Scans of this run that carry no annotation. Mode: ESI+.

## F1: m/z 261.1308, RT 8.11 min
199.1670 4
220.0047 4
235.0711 6
236.0180 4
240.1548 6
243.1342 4
259.0805 5
259.1714 6
259.2816 14
261.1297 100

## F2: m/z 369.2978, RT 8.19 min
170.7893 3
173.0859 3
270.0531 3
283.1874 3
308.8613 3
314.7586 3
322.1391 3
327.2296 17
328.2327 8
369.2957 100

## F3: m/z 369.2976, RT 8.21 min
133.0833 4
187.0611 4
203.0991 3
283.0297 3
302.3649 4
327.2252 15
328.2270 7
345.2887 3
367.2862 3
369.2966 100

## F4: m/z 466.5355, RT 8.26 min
126.0606 3
201.0874 3
357.2101 4
389.1892 3
435.2882 4
463.2779 9
463.7747 5
464.3214 3
464.7864 3
466.5319 100

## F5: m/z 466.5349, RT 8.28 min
135.0007 4
242.2782 5
290.1599 4
311.2903 4
401.2277 4
421.2766 4
463.2850 6
463.7765 13
464.2933 10
466.5320 100

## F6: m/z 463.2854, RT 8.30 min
161.0609 86
188.1040 100
226.9512 90
242.2821 81
305.8710 86
333.1669 84
348.7783 79
392.4635 84
429.2432 81
461.3042 83

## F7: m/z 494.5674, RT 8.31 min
226.9509 9
288.9214 10
304.8859 4
355.9356 5
362.9238 5
399.7909 4
417.2327 4
437.2093 4
463.2715 4
494.5636 100

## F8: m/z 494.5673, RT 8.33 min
103.0708 5
226.9506 8
288.9232 7
289.9213 7
290.9219 4
368.4419 5
424.8854 4
491.2944 4
491.3494 8
494.5648 100

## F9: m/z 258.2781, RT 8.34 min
130.0716 17
173.9950 15
199.1469 15
205.9763 15
214.0638 15
229.1487 14
237.2759 17
256.1900 16
256.2633 13
258.2765 100

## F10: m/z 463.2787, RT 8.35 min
158.9654 96
172.1177 79
271.0702 79
287.1490 100
383.2349 77
386.2370 83
396.9022 87
430.7642 94
457.2883 96
460.2853 77

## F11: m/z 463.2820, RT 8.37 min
195.9439 66
226.9521 85
270.2484 73
270.3204 68
276.9247 68
278.1415 98
312.1534 100
330.9024 74
347.2545 71
370.1976 73

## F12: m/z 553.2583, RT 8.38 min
255.9579 5
272.1761 5
311.2964 6
362.8251 5
419.1888 6
499.9819 5
507.2803 5
531.2439 7
551.3522 22
553.2537 100

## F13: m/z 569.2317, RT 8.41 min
210.0618 5
226.9536 10
237.1571 5
251.1379 5
294.9356 5
362.9288 7
387.0718 5
430.9119 7
567.6295 5
569.2286 100

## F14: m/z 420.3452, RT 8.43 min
136.0728 13
206.1475 10
220.1625 13
249.2013 22
250.2014 9
278.2141 27
289.2044 9
290.2109 36
403.3283 14
420.3448 100

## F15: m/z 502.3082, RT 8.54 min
197.0909 9
202.0988 12
226.9491 15
247.0195 9
278.1950 9
422.8782 10
435.9149 9
437.2581 10
500.2712 10
502.3033 100

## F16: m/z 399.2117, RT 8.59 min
148.0604 6
165.0099 8
227.9579 6
278.9330 7
339.2799 13
355.2455 8
357.1425 6
364.3970 7
397.1735 6
399.2083 100

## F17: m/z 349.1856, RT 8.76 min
102.0633 8
141.8140 8
149.0259 8
195.1124 9
214.0296 8
280.7676 8
326.1452 9
345.2889 10
347.1297 11
349.1820 100

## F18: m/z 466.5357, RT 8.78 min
186.9319 2
242.2804 3
351.8603 2
380.3235 2
398.9007 2
452.7515 2
463.2134 2
463.2833 4
464.3072 2
466.5329 100

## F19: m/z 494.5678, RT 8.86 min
188.1008 2
226.9565 4
242.2779 2
288.9192 7
298.1983 2
377.2510 2
407.0064 2
407.0425 2
491.2948 3
494.5627 100

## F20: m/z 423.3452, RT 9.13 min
127.1445 4
216.9182 5
244.2655 3
283.1906 4
288.9188 12
338.2170 3
352.9496 3
420.3573 4
421.2622 4
423.3435 100

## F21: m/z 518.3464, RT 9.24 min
153.8827 65
246.8601 78
305.2788 65
311.9289 72
337.8543 67
343.9324 75
382.8379 75
462.1370 67
515.3004 100
515.3455 90

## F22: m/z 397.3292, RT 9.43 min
176.9618 6
257.0997 6
263.0570 7
284.2032 6
297.2647 7
329.2546 6
337.2224 7
362.2044 8
395.2143 15
397.3260 100

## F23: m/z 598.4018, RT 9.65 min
121.1047 14
226.9513 20
347.1852 13
362.9187 15
587.9022 14
595.3801 90
595.4788 15
595.8536 16
596.3898 48
598.3973 100

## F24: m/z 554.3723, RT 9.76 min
226.9512 7
420.8822 4
543.3763 7
543.8798 8
551.3544 40
551.8295 8
551.8915 11
552.3555 26
552.8276 7
554.3682 100

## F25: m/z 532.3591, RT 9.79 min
226.9502 23
431.3177 8
525.2995 9
529.3163 14
529.4178 8
529.8184 18
529.8837 8
530.3398 27
530.4167 9
532.3549 100

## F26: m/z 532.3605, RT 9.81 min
219.0817 9
226.9498 18
395.2331 9
424.8127 8
453.7874 10
521.8643 15
529.4019 16
529.8143 15
530.3347 53
532.3557 100

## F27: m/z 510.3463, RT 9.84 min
478.4044 13
485.2373 14
488.5135 13
507.3026 23
507.3307 27
507.5769 15
507.7969 15
508.3276 22
508.5776 100
510.3416 57

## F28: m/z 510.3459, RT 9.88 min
188.0984 12
226.9466 14
242.2850 11
275.2027 11
442.8663 14
507.3266 45
507.8045 22
508.3369 24
508.5795 100
510.3470 62

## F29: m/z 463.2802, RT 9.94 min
170.0898 16
171.0647 16
214.1107 17
226.9528 17
232.1232 19
242.2789 16
259.1681 14
393.2033 15
452.7800 17
463.2754 100

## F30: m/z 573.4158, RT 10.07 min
203.1445 6
226.9485 8
366.2951 7
437.1664 6
505.4251 6
547.9810 6
570.3196 11
571.3329 6
571.4211 8
573.4114 100

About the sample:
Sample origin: Cyanobacteria
Instrument: maXis
Preparation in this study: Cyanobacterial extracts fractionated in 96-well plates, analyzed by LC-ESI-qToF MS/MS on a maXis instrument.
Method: LC-ESI-qToF MS/MS, maXis
Dataset: Cyanobacteria
Repository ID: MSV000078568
